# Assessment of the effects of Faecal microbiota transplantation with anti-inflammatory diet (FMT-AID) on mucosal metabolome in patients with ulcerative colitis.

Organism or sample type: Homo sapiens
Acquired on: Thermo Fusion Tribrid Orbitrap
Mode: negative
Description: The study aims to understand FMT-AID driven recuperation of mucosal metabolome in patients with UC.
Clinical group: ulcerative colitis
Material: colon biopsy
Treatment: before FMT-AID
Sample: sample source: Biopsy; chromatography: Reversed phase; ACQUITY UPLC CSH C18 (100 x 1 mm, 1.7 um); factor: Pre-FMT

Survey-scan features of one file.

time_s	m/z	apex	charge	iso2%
196	89.033	1.6e4	-	-
196	227.894	9.2e3	-	-
196	161.082	7.8e3	-	-
196	240.903	7.3e3	-	-
196	155.071	6.6e3	-	-
198	91.013	4.3e4	-	-
198	142.929	9.2e3	-	-
198	218.067	8.0e3	-	-
200	404.179	3.8e4	1	-
202	479.984	2.6e4	-	-
202	283.082	1.4e4	-	-
202	326.057	1.3e4	-	-
202	637.103	1.0e4	-	-
202	501.966	9.2e3	-	-
203	328.090	8.2e4	1	-
203	557.136	5.2e4	-	-
203	550.165	4.8e4	1	-
203	318.061	2.5e4	-	-
203	461.979	2.5e4	-	-
203	387.023	2.3e4	-	-
203	572.147	2.2e4	-	-
203	412.043	2.2e4	-	-
203	415.004	2.0e4	-	-
203	596.171	1.8e4	-	-
203	427.007	1.8e4	-	-
203	343.090	1.7e4	-	-
203	380.052	1.7e4	-	-
203	406.991	1.6e4	-	-
203	418.060	1.5e4	-	-
203	630.132	1.5e4	-	-
203	533.006	1.2e4	-	-
203	380.061	9.3e3	-	-
203	139.040	7.5e3	-	-
203	385.874	5.7e3	-	-
205	403.049	8.7e4	1	-
205	268.071	8.3e4	-	-
205	365.041	5.8e4	-	-
205	267.065	4.0e4	-	-
205	615.121	3.9e4	1	-
205	385.010	3.8e4	-	-
205	365.051	3.8e4	-	-
205	465.019	3.3e4	-	-
205	325.032	3.3e4	-	-
205	267.025	2.6e4	-	-
205	313.079	2.2e4	-	-
205	219.078	2.2e4	-	-
205	366.999	2.2e4	-	-
205	357.105	2.2e4	-	-
205	345.080	2.0e4	-	-
205	352.051	2.0e4	-	-
205	471.036	1.9e4	-	-
205	66.768	1.1e4	-	-
205	327.029	9.6e3	-	-
205	264.137	9.2e3	-	-
205	201.906	5.4e3	-	-
207	387.032	1.2e4	-	-
207	303.055	8.0e3	-	-
209	267.084	2.0e4	-	-
209	267.124	1.2e4	-	-
209	132.075	6.9e3	-	-
209	184.098	6.3e3	-	-
209	204.957	5.4e3	-	-
211	383.115	2.8e4	-	-
211	360.128	2.5e4	-	-
211	305.018	2.3e4	-	-
211	89.015	1.6e4	-	-
211	163.941	1.4e4	-	-
211	299.919	9.4e3	-	-
211	281.027	9.2e3	-	-
211	180.912	9.0e3	-	-
211	446.965	8.8e3	-	-
211	404.015	8.4e3	-	-
211	134.865	6.1e3	-	-
211	198.041	6.1e3	-	-
211	90.908	5.7e3	-	-
212	179.936	2.2e4	-	-
212	377.041	2.0e4	-	-
212	187.889	8.8e3	-	-
212	421.884	8.3e3	-	-
212	184.890	7.8e3	-	-
212	326.904	6.4e3	-	-
212	309.857	6.2e3	-	-
212	139.015	6.0e3	-	-
214	302.052	6.7e4	-	-
214	173.539	4.5e4	-	-
214	90.994	4.4e4	-	-
214	547.120	1.5e4	-	-
214	347.027	8.9e3	-	-
214	88.040	8.1e3	-	-
214	304.152	7.4e3	-	-
214	337.888	6.6e3	-	-
214	491.963	6.5e3	-	-
214	420.841	6.4e3	-	-
214	192.890	6.4e3	-	-
216	310.931	6.0e4	-	-
216	342.044	4.1e4	1	-
216	202.108	2.7e4	-	-
216	112.999	2.2e4	-	-
216	430.992	2.1e4	-	-
216	348.037	1.9e4	-	-
216	98.025	1.3e4	-	-
216	116.914	8.9e3	-	-
216	173.118	6.8e3	-	-
218	273.073	1.6e4	-	-
218	187.942	7.9e3	-	-
218	158.893	7.5e3	-	-
218	311.834	6.8e3	-	-
218	424.818	6.8e3	-	-
219	233.931	3.4e4	-	-
219	437.009	2.2e4	-	-
219	445.957	1.3e4	-	-
219	304.034	9.2e3	-	-
219	384.936	8.8e3	-	-
219	232.945	8.2e3	-	-
219	433.872	7.3e3	-	-
219	282.006	7.3e3	-	-
219	108.045	7.3e3	-	-
219	113.061	6.8e3	-	-
219	112.972	6.4e3	-	-
219	841.265	6.3e3	-	-
219	268.869	6.0e3	-	-
219	385.868	5.9e3	-	-
219	346.970	5.3e3	-	-
221	369.022	9.2e4	1	-
221	91.013	3.2e4	-	-
221	363.035	1.4e4	-	-
221	99.045	1.3e4	-	-
221	446.906	1.1e4	-	-
221	174.002	1.1e4	-	-
221	498.980	1.1e4	-	-
221	341.109	9.5e3	-	-
221	243.947	8.8e3	-	-
221	221.030	8.7e3	-	-
221	237.088	8.6e3	-	-
221	181.995	8.0e3	-	-
221	232.935	7.1e3	-	-
221	418.980	6.3e3	-	-
221	443.865	6.1e3	-	-
221	169.051	6.0e3	-	-
223	99.009	5.3e4	-	-
223	415.027	1.8e4	-	-
223	88.012	1.1e4	-	-
223	117.919	9.2e3	-	-
223	259.934	6.6e3	-	-
225	191.056	9.2e4	-	-
225	259.044	2.0e4	-	-
225	478.999	1.0e4	-	-
225	226.966	7.5e3	-	-
225	112.988	7.5e3	-	-
225	430.038	7.1e3	-	-
225	286.970	6.4e3	-	-
226	237.092	7.1e4	-	-
226	260.024	6.6e4	1	-
226	411.012	4.2e4	-	-
226	313.092	3.3e4	-	-
226	380.083	1.8e4	-	-
226	364.057	1.1e4	-	-
226	328.904	1.0e4	-	-
226	330.082	9.5e3	-	-
226	90.996	9.2e3	-	-
226	354.106	8.3e3	-	-
226	183.066	7.1e3	-	-
226	410.047	6.1e3	-	-
226	347.110	6.1e3	-	-
228	266.090	8.1e4	-	-
228	356.121	5.4e4	-	-
228	534.170	3.0e4	-	-
228	496.242	2.9e4	-	-
228	342.106	2.8e4	-	-
228	451.121	1.6e4	-	-
228	325.073	1.2e4	-	-
228	426.022	1.2e4	-	-
228	384.025	1.1e4	-	-
228	366.015	1.0e4	-	-
228	460.995	9.1e3	-	-
228	160.061	9.0e3	-	-
228	364.067	8.8e3	-	-
228	379.050	8.5e3	-	-
228	102.933	8.4e3	-	-
230	91.009	9.5e3	-	-
230	156.030	8.6e3	-	-
232	267.064	3.0e4	-	-
232	471.036	2.0e4	-	-
232	182.046	1.9e4	-	-
232	379.057	1.8e4	-	-
234	173.538	3.7e4	-	-
234	533.006	1.4e4	-	-
234	177.077	1.3e4	-	-
234	501.966	9.4e3	-	-
235	267.124	5.8e4	-	-
235	267.028	5.6e4	-	-
235	615.121	5.3e4	1	-
235	357.105	4.2e4	-	-
235	267.059	2.7e4	-	-
235	415.004	2.3e4	-	-
235	267.114	1.5e4	-	-
235	387.032	1.3e4	-	-
235	267.033	1.2e4	-	-
235	267.043	1.2e4	-	-
235	410.001	1.1e4	-	-
